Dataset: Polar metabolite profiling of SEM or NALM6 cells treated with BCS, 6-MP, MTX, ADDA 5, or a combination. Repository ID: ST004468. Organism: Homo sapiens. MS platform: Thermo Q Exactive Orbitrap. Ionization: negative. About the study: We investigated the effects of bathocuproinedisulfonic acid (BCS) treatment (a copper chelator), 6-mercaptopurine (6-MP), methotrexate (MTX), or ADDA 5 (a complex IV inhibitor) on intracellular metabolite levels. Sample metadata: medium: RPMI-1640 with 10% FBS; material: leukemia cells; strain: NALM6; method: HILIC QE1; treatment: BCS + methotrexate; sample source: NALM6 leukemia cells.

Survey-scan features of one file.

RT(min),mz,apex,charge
12.68,295.886,5.3e5,-
12.68,426.938,5.2e5,1
12.68,366.971,5.0e5,-
12.68,126.020,5.0e5,-
12.68,255.233,5.0e5,1
12.68,154.948,4.8e5,-
12.68,397.017,4.8e5,1
12.68,155.993,4.8e5,-
12.68,293.176,4.6e5,1
12.68,259.985,4.5e5,-
12.68,337.042,4.3e5,-
12.71,128.035,4.0e6,1
12.71,135.030,3.1e6,1
12.71,147.030,2.5e6,-
12.71,129.019,2.2e6,-
12.71,105.019,1.8e6,-
12.71,182.010,1.4e6,1
12.71,116.983,1.1e6,-
12.71,101.025,1.0e6,-
12.71,115.004,1.0e6,-
12.71,111.009,9.5e5,-
12.71,99.009,7.3e5,-
12.71,136.041,7.1e5,1
12.71,110.025,7.1e5,-
12.71,117.019,6.0e5,-
12.71,122.025,5.9e5,-
12.71,166.015,4.5e5,-
12.76,257.982,8.5e5,1
12.79,306.986,1.7e6,1
12.79,187.966,1.2e6,-
12.79,335.017,1.1e6,1
12.79,347.026,1.0e6,-
12.79,361.042,9.9e5,1
12.79,382.966,7.6e5,1
12.79,337.042,4.9e5,-
12.90,257.982,8.5e5,-
12.93,106.996,9.7e5,-
12.93,198.990,7.3e5,-
12.96,105.019,8.4e5,-
12.96,134.047,5.2e5,-
12.98,213.982,5.7e6,-
12.98,306.986,4.6e6,1
12.98,128.035,4.3e6,-
12.98,127.004,3.3e6,1
12.98,335.017,3.0e6,1
12.98,138.020,2.5e6,1
12.98,382.966,2.3e6,1
12.98,145.014,2.3e6,1
12.98,169.992,2.2e6,-
12.98,123.999,1.2e6,-
12.98,124.017,1.1e6,-
12.98,337.042,9.5e5,1
12.98,295.886,9.4e5,1
12.98,185.987,9.4e5,-
12.98,136.041,9.1e5,1
12.98,122.025,7.8e5,-
12.98,229.977,7.5e5,1
12.98,366.971,7.5e5,1
12.98,373.042,7.3e5,1
12.98,595.994,7.1e5,1
12.98,155.000,7.1e5,-
12.98,165.041,7.1e5,-
12.98,361.042,7.1e5,1
12.98,347.026,7.0e5,-
12.98,319.031,6.4e5,1
12.98,255.233,6.2e5,1
12.98,293.176,6.0e5,1
12.98,154.948,5.6e5,-
12.98,126.020,5.5e5,-
12.98,364.991,5.4e5,-
12.98,123.009,4.9e5,-
12.98,173.009,4.8e5,-
12.98,426.938,4.7e5,1
12.98,345.058,4.6e5,-
12.98,458.903,4.5e5,1
12.98,169.014,4.3e5,-
13.01,111.009,7.2e5,1
13.04,101.025,7.7e5,-
13.07,147.030,2.6e6,1
13.07,99.009,8.8e5,-
13.07,103.004,8.4e5,-
13.07,117.019,7.5e5,-
13.07,174.017,5.4e5,-
13.12,191.020,9.1e5,-
13.15,320.063,6.3e6,1
13.15,306.986,5.7e6,1
13.15,302.052,4.5e6,1
13.15,135.030,3.1e6,-
13.15,335.017,2.6e6,1
13.15,138.020,2.4e6,-
13.15,382.966,2.4e6,-
13.15,127.004,2.3e6,-
13.15,155.018,1.5e6,-
13.15,240.052,1.2e6,-
13.15,595.994,1.1e6,1
13.15,110.025,1.1e6,-
13.15,172.958,1.0e6,-
13.15,337.042,8.3e5,-
13.15,366.971,8.1e5,1
13.15,373.042,8.0e5,-
